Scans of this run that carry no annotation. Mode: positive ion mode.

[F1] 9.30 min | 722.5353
mz;norm. int.
131.003;7
325.206;10
337.208;29
355.213;11
365.265;21
366.270;18
368.255;36
368.760;31
374.260;100
374.762;44
375.261;9
377.267;81
378.267;26
545.398;70
545.898;26
546.394;12
551.402;39
551.900;24

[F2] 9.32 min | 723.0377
mz;norm. int.
197.121;14
206.126;11
243.143;11
337.206;29
338.212;18
365.270;20
366.268;13
368.258;48
368.762;15
374.258;100
374.758;43
377.269;48
378.271;31
545.398;87
545.900;27
546.408;23
551.400;49
551.894;11

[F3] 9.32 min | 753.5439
mz;norm. int.
184.071;13
222.131;24
246.235;8
263.242;8
337.206;13
374.257;35
374.760;11
385.182;8
399.268;100
399.770;62
400.272;17
449.877;12
576.405;29
576.911;55
577.406;12
733.507;12
734.509;11
735.515;10

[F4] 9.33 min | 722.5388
mz;norm. int.
184.072;18
263.241;38
319.188;21
337.208;62
338.212;28
366.264;19
368.250;44
368.762;26
374.256;100
374.761;92
377.269;52
378.272;21
545.396;58
545.900;61
546.386;21
551.396;37
551.903;56
719.589;22

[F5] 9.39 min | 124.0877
mz;norm. int.
83.062;9
124.088;100

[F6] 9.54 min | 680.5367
mz;norm. int.
331.218;5
350.260;29
350.761;11
353.267;100
354.270;14
515.397;17
515.900;13

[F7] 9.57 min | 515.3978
mz;norm. int.
112.029;7
142.027;7
231.145;16
240.148;4
313.204;5
331.215;16
350.259;100
350.761;50
351.262;7
359.264;5
387.244;5
405.256;4
515.395;16

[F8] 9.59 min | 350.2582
mz;norm. int.
95.088;8
95.923;5
112.028;6
149.013;7
167.039;5
179.039;6
223.046;6
231.137;9
239.234;14
275.267;9
313.209;11
313.272;13
327.150;4
329.240;5
331.150;6
331.215;43
331.282;22
350.259;100

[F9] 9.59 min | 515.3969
mz;norm. int.
142.026;14
231.145;12
331.217;22
341.308;6
349.238;4
350.223;5
350.259;100
350.760;32
351.261;9
387.245;9
513.351;4
515.396;16

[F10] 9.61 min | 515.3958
mz;norm. int.
75.066;5
142.028;24
167.022;4
231.149;24
292.138;5
314.206;5
331.217;14
332.220;5
341.304;5
350.258;100
350.762;42
350.944;4
351.269;12
370.772;7
513.302;4
513.355;13
513.509;4
515.397;14

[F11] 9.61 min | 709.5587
mz;norm. int.
350.264;4
353.266;100
354.271;25
363.267;18
363.770;8
376.273;4
376.773;4
379.283;96
380.285;21
528.404;7
528.907;9
541.409;11
541.917;7

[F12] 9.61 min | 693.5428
mz;norm. int.
223.054;17
231.145;20
331.218;19
332.219;9
350.258;77
350.762;42
351.264;11
363.265;85
363.766;34
364.268;11
387.246;9
515.400;35
515.900;24
528.405;100
528.905;54
529.407;10
529.910;9
691.516;14

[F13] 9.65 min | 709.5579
mz;norm. int.
353.267;100
354.268;21
363.773;4
379.282;89
380.285;18
528.405;5

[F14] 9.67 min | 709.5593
mz;norm. int.
353.267;100
354.270;16
363.267;7
379.282;80
380.286;20
528.909;4

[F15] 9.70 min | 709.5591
mz;norm. int.
353.267;100
354.271;16
363.265;12
363.767;5
379.282;83
380.286;17
528.406;6
528.908;4
541.412;7
541.917;4

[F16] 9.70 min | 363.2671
mz;norm. int.
95.082;20
112.028;32
149.015;29
151.098;21
163.113;25
167.020;24
203.131;23
212.075;22
223.049;100
231.146;64
293.205;24
313.200;26
330.253;22
331.217;54
349.223;24
352.190;28
357.230;32
361.265;28

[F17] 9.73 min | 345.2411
mz;norm. int.
109.100;3
167.159;3
184.073;4
190.099;5
193.085;5
213.087;6
233.235;3
239.236;5
240.238;3
256.130;3
265.230;3
303.222;3
305.254;3
313.276;9
315.147;3
326.282;3
331.300;4
345.240;100

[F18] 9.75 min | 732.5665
mz;norm. int.
376.274;16
376.777;9
379.282;100
380.285;18
554.420;12
554.922;8

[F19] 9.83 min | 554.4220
mz;norm. int.
207.138;4
223.049;5
244.153;21
339.222;27
340.225;5
357.234;11
376.274;100
376.776;42
377.276;6
413.253;4
554.421;21

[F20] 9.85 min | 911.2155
mz;norm. int.
244.151;10
339.222;16
357.232;8
376.274;100
376.776;54
377.277;10
377.778;4
378.270;5
554.420;68
554.921;41
555.421;18
555.921;6

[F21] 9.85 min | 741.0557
mz;norm. int.
135.012;17
265.253;22
339.290;19
355.193;46
357.299;12
379.281;48
380.285;100
381.288;79
384.261;23
385.262;18
411.219;35
412.223;10
413.219;16
561.922;11
562.407;26
562.910;24
563.409;19
737.536;20

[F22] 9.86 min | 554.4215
mz;norm. int.
244.154;8
339.220;19
357.234;8
376.275;100
376.776;41
377.279;8
554.419;23

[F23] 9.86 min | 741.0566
mz;norm. int.
135.010;15
247.242;11
265.253;26
339.292;21
355.193;48
356.193;11
357.297;11
379.281;50
380.286;100
381.288;64
384.259;31
384.766;10
411.218;21
562.406;26
562.905;20
563.400;19
737.553;12
738.545;14

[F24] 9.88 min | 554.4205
mz;norm. int.
244.153;9
339.223;20
357.231;7
376.274;100
376.775;33
377.279;9
554.422;24

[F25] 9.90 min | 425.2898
mz;norm. int.
98.986;4
120.082;2
121.101;1
127.016;1
131.012;1
155.010;7
166.087;2
173.020;1
183.044;15
184.043;1
221.224;1
299.305;1
336.315;1
339.232;1
423.281;3
423.335;1
423.368;1
425.288;100

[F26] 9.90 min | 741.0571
mz;norm. int.
135.012;15
265.254;26
339.290;19
355.194;34
357.301;17
379.285;64
380.287;100
381.288;70
384.261;20
384.764;11
385.262;17
411.218;40
412.221;13
562.406;32
562.908;24
563.406;29
737.540;20
738.541;14

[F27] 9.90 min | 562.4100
mz;norm. int.
135.115;18
184.074;38
187.106;16
265.256;46
335.163;16
339.295;28
355.195;100
356.199;22
357.303;23
384.260;25
384.757;19
385.267;46
385.769;15
386.261;24
411.221;71
413.222;29
415.214;21
562.413;16

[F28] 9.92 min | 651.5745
mz;norm. int.
95.087;5
117.037;35
135.048;8
135.116;6
165.100;4
189.114;5
285.239;7
314.243;5
318.235;4
329.285;5
369.319;14
407.139;5
515.382;8
630.449;6
638.611;5
648.573;6
649.580;7
651.576;100

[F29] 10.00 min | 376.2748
mz;norm. int.
81.070;4
83.085;4
112.031;4
135.116;5
149.015;7
244.154;8
247.240;6
265.254;23
321.216;4
339.220;18
339.291;24
340.293;10
357.230;13
357.305;11
358.305;8
374.119;5
374.299;13
376.274;100

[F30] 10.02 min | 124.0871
mz;norm. int.
114.963;5
124.088;100

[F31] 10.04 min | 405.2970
mz;norm. int.
93.070;1
121.101;1
149.025;1
162.945;1
171.138;22
172.144;4
357.305;2
362.174;1
376.267;1
385.245;1
401.919;1
403.212;2
403.283;1
403.326;2
405.297;100

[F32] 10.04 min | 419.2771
mz;norm. int.
83.086;3
87.040;4
117.056;3
155.011;7
171.138;41
172.111;4
189.132;3
204.036;3
226.165;3
251.076;3
265.255;5
279.236;4
291.280;3
379.253;3
401.315;4
403.324;7
417.294;6
419.277;100

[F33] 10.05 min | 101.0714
mz;norm. int.
89.011;7
101.072;100

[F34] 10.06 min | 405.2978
mz;norm. int.
99.081;1
123.111;1
171.139;15
172.145;2
177.004;1
192.013;1
247.232;1
256.081;1
327.117;1
337.193;1
351.199;1
352.716;1
354.215;1
381.232;1
385.379;1
403.290;1
403.404;1
405.298;100

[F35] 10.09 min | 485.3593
mz;norm. int.
132.099;2
151.014;2
203.176;2
291.257;2
331.759;2
364.202;2
366.268;3
430.279;3
430.384;2
472.978;2
482.325;3
482.384;3
483.231;3
483.349;2
483.390;3
483.438;3
483.536;3
485.358;100

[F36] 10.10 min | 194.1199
mz;norm. int.
93.070;10
135.043;29
151.074;12
160.064;10
172.221;6
182.118;11
188.958;6
191.121;8
194.118;100

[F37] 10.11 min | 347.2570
mz;norm. int.
85.098;4
86.096;5
111.083;5
219.152;4
234.079;5
241.081;3
273.090;4
283.096;4
284.233;7
289.252;4
292.728;6
305.236;4
307.267;9
315.266;5
345.158;4
345.211;6
345.240;11
347.256;100

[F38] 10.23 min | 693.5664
mz;norm. int.
117.056;3
178.106;2
195.018;2
227.100;2
337.029;4
337.286;2
339.293;5
340.289;2
379.279;11
380.283;5
581.250;7
637.301;7
670.803;2
690.437;2
690.541;3
691.423;4
691.497;5
693.566;100

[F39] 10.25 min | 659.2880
mz;norm. int.
193.133;9
257.254;7
301.212;26
302.219;10
332.184;8
339.288;8
374.307;6
380.244;7
383.138;10
439.204;11
495.274;10
549.798;6
551.312;11
607.384;7
613.836;6
639.509;8
656.476;10
659.287;100

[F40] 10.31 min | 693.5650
mz;norm. int.
155.008;2
177.156;3
184.066;4
272.253;3
353.243;2
354.269;3
363.305;3
365.319;3
379.282;5
582.817;3
621.456;2
637.304;5
659.427;3
674.185;3
690.552;2
691.353;3
691.497;4
693.562;100

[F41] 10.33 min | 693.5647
mz;norm. int.
184.076;4
192.146;2
318.206;2
351.226;3
351.293;6
352.282;3
363.227;3
365.274;3
365.303;8
379.282;4
601.538;2
627.327;3
660.196;2
661.441;3
690.477;4
691.515;5
691.582;2
693.563;100

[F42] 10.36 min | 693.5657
mz;norm. int.
266.287;3
313.298;2
350.280;2
351.290;4
353.266;3
354.279;3
363.284;2
625.409;2
662.366;2
687.433;2
689.487;2
690.467;2
690.515;3
691.319;2
691.411;3
691.508;7
691.566;3
693.562;100

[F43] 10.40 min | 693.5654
mz;norm. int.
177.076;2
195.121;2
203.008;2
285.209;2
304.150;1
327.227;3
351.224;1
381.280;1
434.145;2
541.386;1
551.504;2
552.533;2
679.483;2
690.475;2
690.564;2
691.456;3
691.521;2
693.562;100

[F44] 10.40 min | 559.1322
mz;norm. int.
84.044;4
147.083;5
156.981;4
197.079;8
224.065;10
227.046;10
284.032;4
298.281;5
301.079;6
301.216;6
305.018;5
372.064;5
373.109;9
375.081;7
556.520;4
557.379;11
557.444;4
559.133;100

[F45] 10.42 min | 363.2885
mz;norm. int.
84.079;12
147.115;15
158.029;7
180.130;15
199.208;16
233.037;15
265.248;9
268.270;13
271.096;8
277.145;13
286.286;12
295.044;11
329.136;16
345.254;20
357.217;20
358.228;12
361.328;12
363.284;100

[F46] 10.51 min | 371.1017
mz;norm. int.
91.056;14
119.018;14
147.117;18
185.070;15
221.091;12
281.046;12
285.008;79
286.012;17
287.005;30
299.065;29
303.015;25
351.203;12
355.071;100
356.077;14
357.078;21
369.228;13
369.301;17
371.106;41

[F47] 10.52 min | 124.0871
mz;norm. int.
113.965;6
124.087;100

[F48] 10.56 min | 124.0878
mz;norm. int.
123.058;23
123.088;17
124.040;100
124.086;78

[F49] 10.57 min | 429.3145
mz;norm. int.
87.100;9
120.080;20
126.034;10
130.049;10
162.019;7
167.072;8
167.092;7
181.091;8
268.294;7
283.244;18
305.104;9
309.269;10
326.295;25
327.292;29
332.653;9
384.334;12
427.352;27
429.312;100

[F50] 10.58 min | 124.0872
mz;norm. int.
123.099;10
124.041;32
124.087;100

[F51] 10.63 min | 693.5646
mz;norm. int.
140.072;3
193.088;3
279.224;4
280.271;3
329.269;4
353.175;3
353.280;6
368.340;4
378.839;5
393.241;3
442.380;3
472.459;3
537.823;3
554.573;3
602.482;3
649.467;3
690.546;3
693.561;100

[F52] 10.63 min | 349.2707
mz;norm. int.
121.014;4
181.122;3
214.134;3
225.134;4
245.174;8
263.202;2
265.137;3
281.143;4
292.987;4
301.125;4
305.242;3
307.241;4
330.085;5
334.186;5
334.259;5
347.189;3
347.248;3
349.271;100

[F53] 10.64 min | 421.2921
mz;norm. int.
85.101;10
95.085;17
98.981;10
108.015;12
119.092;9
120.072;9
171.138;10
183.042;8
195.122;10
199.008;9
215.179;10
226.066;14
285.272;11
367.172;10
375.188;9
390.157;9
390.218;12
421.291;100

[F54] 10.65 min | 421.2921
mz;norm. int.
83.085;3
93.068;3
107.054;3
122.095;4
145.083;4
152.056;4
155.013;7
163.147;5
182.003;3
339.304;3
342.317;3
348.760;3
374.146;4
375.334;6
377.342;4
378.203;3
395.232;3
421.297;100

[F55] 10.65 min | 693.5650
mz;norm. int.
115.036;4
120.079;3
163.106;2
184.078;2
223.096;2
331.285;2
343.653;2
352.199;2
353.266;3
371.211;2
403.228;2
432.112;2
601.539;3
683.403;2
689.312;2
691.291;3
691.522;6
693.561;100

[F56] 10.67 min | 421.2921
mz;norm. int.
82.073;1
151.115;2
155.010;7
167.065;1
179.143;1
183.045;3
205.203;1
239.158;2
265.247;2
350.729;1
354.246;1
356.223;2
376.325;1
387.359;1
419.203;3
419.315;1
419.339;2
421.291;100

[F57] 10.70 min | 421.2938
mz;norm. int.
83.086;1
91.055;1
99.073;1
125.102;2
155.009;1
157.045;1
171.011;1
183.041;1
183.127;1
225.184;2
240.051;1
264.118;1
267.271;1
277.097;1
313.253;2
321.149;2
353.241;2
421.294;100

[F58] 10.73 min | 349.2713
mz;norm. int.
100.868;12
178.052;9
179.033;8
179.094;8
184.080;11
211.162;10
241.111;8
245.178;12
286.038;4
288.691;6
291.123;8
316.096;9
317.113;6
334.119;12
349.267;100

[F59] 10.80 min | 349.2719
mz;norm. int.
82.066;10
98.103;13
139.140;10
141.168;10
179.047;10
184.062;7
185.155;12
188.093;11
189.045;8
196.053;13
224.116;7
263.273;5
264.263;8
271.108;9
301.171;11
316.087;5
347.227;7
349.267;100

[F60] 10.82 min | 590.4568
mz;norm. int.
161.132;5
294.107;8
295.116;7
308.136;8
322.136;5
378.215;5
392.223;6
402.807;5
435.266;10
447.264;8
447.308;27
448.315;13
574.430;6
587.428;9
587.533;7
588.429;6
588.533;19
590.456;100

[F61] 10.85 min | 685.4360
mz;norm. int.
101.073;5
145.086;5
166.130;6
173.064;5
182.165;4
226.051;4
328.672;4
374.116;6
447.313;7
448.301;4
476.354;6
541.413;4
635.229;6
663.640;4
669.495;5
683.456;4
683.543;4
685.442;100

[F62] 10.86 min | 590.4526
mz;norm. int.
161.134;12
186.089;10
294.111;12
308.125;18
309.136;10
320.163;8
322.146;10
378.201;8
447.309;29
448.312;12
476.311;9
555.438;8
587.424;25
587.514;10
588.356;9
588.449;20
588.528;52
590.458;100

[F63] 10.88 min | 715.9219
mz;norm. int.
108.090;8
126.054;17
138.056;9
144.068;24
186.078;19
204.090;100
252.269;13
264.270;41
282.282;8
407.167;21
407.334;9
520.510;23
521.514;11
538.495;9
539.527;8
575.513;10
713.466;9
713.521;11

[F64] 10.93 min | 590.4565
mz;norm. int.
140.038;4
173.090;5
294.109;8
295.119;7
308.122;6
350.177;6
378.204;7
379.214;5
434.274;4
447.305;7
448.287;5
448.324;7
462.314;5
545.525;5
587.452;17
588.409;5
588.537;32
590.455;100

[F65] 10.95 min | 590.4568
mz;norm. int.
168.038;7
175.037;8
184.075;18
295.095;7
350.181;11
365.193;7
392.228;7
407.234;7
420.244;7
447.321;11
569.341;8
575.435;9
587.418;33
587.494;9
587.543;14
588.432;19
588.531;53
590.457;100

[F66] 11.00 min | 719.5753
mz;norm. int.
137.131;8
170.994;8
184.072;9
186.079;17
200.066;7
204.087;16
205.094;8
264.270;10
266.271;7
326.288;6
363.311;6
406.381;7
411.379;6
575.498;6
653.307;6
716.535;8
717.515;19
719.579;100

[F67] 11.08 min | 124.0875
mz;norm. int.
83.064;4
124.088;100

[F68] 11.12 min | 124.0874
mz;norm. int.
123.091;8
124.038;13
124.088;100

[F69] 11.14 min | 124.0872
mz;norm. int.
97.073;3
124.088;100

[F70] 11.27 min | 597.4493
mz;norm. int.
107.074;4
158.194;3
184.071;4
227.188;3
263.162;3
266.262;4
289.216;3
307.253;3
318.219;9
319.216;5
409.351;3
581.459;4
594.730;3
595.347;4
595.433;12
595.475;9
595.507;7
597.447;100

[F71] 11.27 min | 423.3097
mz;norm. int.
82.067;4
146.984;3
152.960;3
167.040;6
173.011;3
180.179;2
183.042;2
187.177;3
189.005;3
223.136;3
245.071;3
261.188;3
393.229;3
395.233;10
400.239;4
417.221;3
421.241;3
423.306;100

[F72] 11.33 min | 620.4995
mz;norm. int.
133.101;3
174.096;3
188.118;3
189.115;6
189.165;3
202.120;4
216.140;3
217.148;5
296.108;3
431.354;4
560.445;3
577.450;3
604.472;9
605.475;11
617.423;5
617.478;16
618.468;9
620.504;100

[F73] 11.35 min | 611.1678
mz;norm. int.
149.051;17
223.065;20
224.060;18
225.044;53
268.986;19
281.048;19
285.011;20
299.065;25
303.021;29
355.066;85
356.073;44
371.101;100
446.114;19
592.570;17
593.564;18
597.389;17
608.471;27
609.393;28

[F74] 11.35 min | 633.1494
mz;norm. int.
223.063;4
225.042;4
286.006;1
301.051;2
303.046;1
355.065;2
357.067;3
371.103;5
372.102;3
373.097;5
375.076;2
447.122;3
630.446;2
630.497;2
630.535;2
631.469;3
631.520;3
633.152;100

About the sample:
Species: Mus musculus
Mass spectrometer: maXis
Method: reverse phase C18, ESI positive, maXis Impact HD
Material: feces
Extract: ethanol-water (9:1)
Project: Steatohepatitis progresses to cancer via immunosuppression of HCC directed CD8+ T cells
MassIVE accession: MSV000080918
